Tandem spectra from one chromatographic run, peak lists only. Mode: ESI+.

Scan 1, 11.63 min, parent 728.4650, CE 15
|mz|int %|
|-----|-----|
|89.0594|37|
|408.9074|33|
|462.0673|35|
|490.4934|48|
|494.6550|36|
|544.3322|36|
|635.9047|34|
|637.9124|60|
|656.4202|35|
|661.2858|51|
|662.6122|44|
|671.4292|34|
|672.7404|40|
|686.4323|53|
|689.8606|38|
|697.2556|58|
|702.9752|36|
|709.3056|56|
|718.7721|40|
|719.1057|100|
|728.4577|89|
|728.4752|68|

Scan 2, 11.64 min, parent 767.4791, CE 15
|mz|int %|
|-----|-----|
|440.0807|13|
|467.7855|16|
|475.2853|15|
|496.3049|21|
|500.5534|14|
|513.9920|14|
|516.3200|26|
|558.1831|17|
|559.3243|16|
|592.1631|30|
|623.1689|16|
|627.0908|16|
|664.7591|22|
|679.1158|36|
|699.6123|19|
|717.8733|14|
|726.0028|23|
|733.7768|16|
|756.9964|13|
|757.5433|19|
|764.6463|13|
|767.4876|100|

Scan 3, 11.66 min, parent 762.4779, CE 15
|mz|int %|
|-----|-----|
|480.4582|67|
|513.6573|50|
|532.3363|62|
|576.3925|79|
|705.6955|57|
|707.7745|100|
|712.2332|58|
|714.2473|60|
|719.2763|54|
|719.7463|78|
|731.8514|52|
|739.2184|60|
|740.7483|81|
|744.4453|69|
|746.5754|53|
|746.8735|85|
|750.6584|59|
|753.0231|59|
|756.9444|59|
|758.4579|58|
|760.9536|89|
|762.4847|88|

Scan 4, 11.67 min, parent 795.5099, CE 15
|mz|int %|
|-----|-----|
|377.9736|34|
|433.9416|26|
|466.7983|29|
|468.7872|30|
|559.9275|25|
|573.3592|21|
|605.3899|21|
|646.0057|32|
|663.4084|21|
|668.9135|26|
|690.2475|28|
|718.7573|22|
|725.2031|28|
|756.6358|22|
|762.4688|23|
|769.8953|27|
|770.1561|22|
|781.5155|27|
|783.3270|26|
|784.6603|32|
|786.7755|46|
|795.5092|100|

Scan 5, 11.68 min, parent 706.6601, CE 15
|mz|int %|
|-----|-----|
|495.2617|49|
|495.2969|35|
|523.3179|86|
|534.3817|52|
|538.3301|35|
|565.3436|47|
|584.1632|62|
|613.5477|41|
|631.1856|50|
|636.0544|50|
|660.0145|42|
|660.2094|47|
|663.4437|39|
|675.2631|53|
|676.4600|39|
|689.1308|38|
|695.0248|40|
|695.9550|36|
|696.8460|100|
|697.7581|36|
|699.9160|37|
|702.4302|43|

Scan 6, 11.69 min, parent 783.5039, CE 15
|mz|int %|
|-----|-----|
|394.4271|32|
|544.6052|35|
|576.6833|27|
|638.5309|25|
|662.9172|27|
|686.9238|24|
|708.4534|34|
|728.4713|44|
|738.8801|39|
|740.8717|28|
|743.2947|26|
|746.0653|27|
|749.9835|25|
|750.1969|30|
|751.1176|42|
|754.9521|25|
|755.7463|26|
|758.2839|26|
|759.7230|28|
|770.2738|28|
|780.4886|25|
|783.5076|100|

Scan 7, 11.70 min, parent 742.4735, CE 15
|mz|int %|
|-----|-----|
|371.2341|75|
|414.2351|58|
|447.0195|54|
|447.2732|54|
|462.7601|51|
|566.1058|58|
|613.1308|56|
|645.7446|73|
|649.0432|91|
|658.4015|53|
|706.8456|50|
|714.7616|58|
|720.1736|56|
|720.7841|72|
|726.6337|50|
|729.8658|64|
|732.1646|63|
|732.2531|51|
|733.2919|62|
|733.4659|85|
|736.8853|87|
|742.4647|100|

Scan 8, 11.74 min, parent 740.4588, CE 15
|mz|int %|
|-----|-----|
|186.9888|32|
|375.2281|50|
|516.5468|31|
|562.3432|41|
|672.4119|33|
|682.6855|37|
|689.6057|71|
|695.9368|30|
|696.9224|32|
|709.0374|33|
|710.7613|38|
|713.4324|68|
|713.6307|34|
|719.9467|34|
|722.9823|31|
|726.4681|77|
|731.7892|31|
|732.3268|36|
|734.1409|36|
|736.4877|30|
|738.6408|30|
|740.4611|100|

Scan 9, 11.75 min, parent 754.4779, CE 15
|mz|int %|
|-----|-----|
|436.9295|17|
|459.1095|18|
|469.3044|17|
|499.1613|16|
|531.0283|14|
|603.7584|14|
|608.0403|22|
|681.4451|15|
|695.1392|23|
|701.7668|18|
|702.9454|16|
|704.9291|22|
|719.8624|35|
|720.2441|18|
|723.2853|20|
|729.6650|22|
|731.4487|20|
|740.6587|19|
|741.3854|17|
|744.7326|23|
|746.7415|15|
|754.4676|100|

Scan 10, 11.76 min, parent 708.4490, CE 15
|mz|int %|
|-----|-----|
|89.0607|43|
|171.1208|39|
|248.8187|71|
|389.2268|42|
|501.9828|52|
|599.1556|39|
|622.3784|43|
|650.7303|48|
|654.4067|45|
|661.0101|97|
|681.4074|40|
|681.4242|76|
|684.5936|43|
|692.7148|68|
|694.4191|41|
|697.0366|100|
|697.6234|71|
|698.7665|53|
|698.8852|64|
|699.2759|69|
|699.4388|60|
|708.4491|61|

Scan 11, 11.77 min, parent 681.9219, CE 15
|mz|int %|
|-----|-----|
|234.8908|19|
|350.2207|26|
|386.2390|16|
|403.2333|20|
|438.2722|15|
|455.6758|17|
|493.9726|21|
|503.3204|21|
|598.1621|21|
|605.6282|17|
|624.7143|22|
|647.4073|40|
|650.0616|20|
|659.8510|16|
|667.6255|25|
|669.9368|23|
|671.0051|16|
|672.4229|30|
|675.2181|17|
|676.4224|17|
|677.7462|22|
|681.9294|100|

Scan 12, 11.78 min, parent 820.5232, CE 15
|mz|int %|
|-----|-----|
|339.2260|47|
|407.2685|50|
|413.2569|69|
|587.8133|47|
|594.3649|56|
|601.1052|46|
|646.6058|44|
|667.9221|43|
|717.6531|91|
|752.4572|43|
|779.5002|48|
|782.4728|52|
|783.7958|78|
|785.8715|48|
|790.0544|100|
|793.5157|56|
|797.0989|44|
|802.5095|67|
|806.0588|60|
|808.3066|43|
|817.1041|52|
|820.5129|56|

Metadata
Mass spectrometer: Waters SYNAPT G2-S
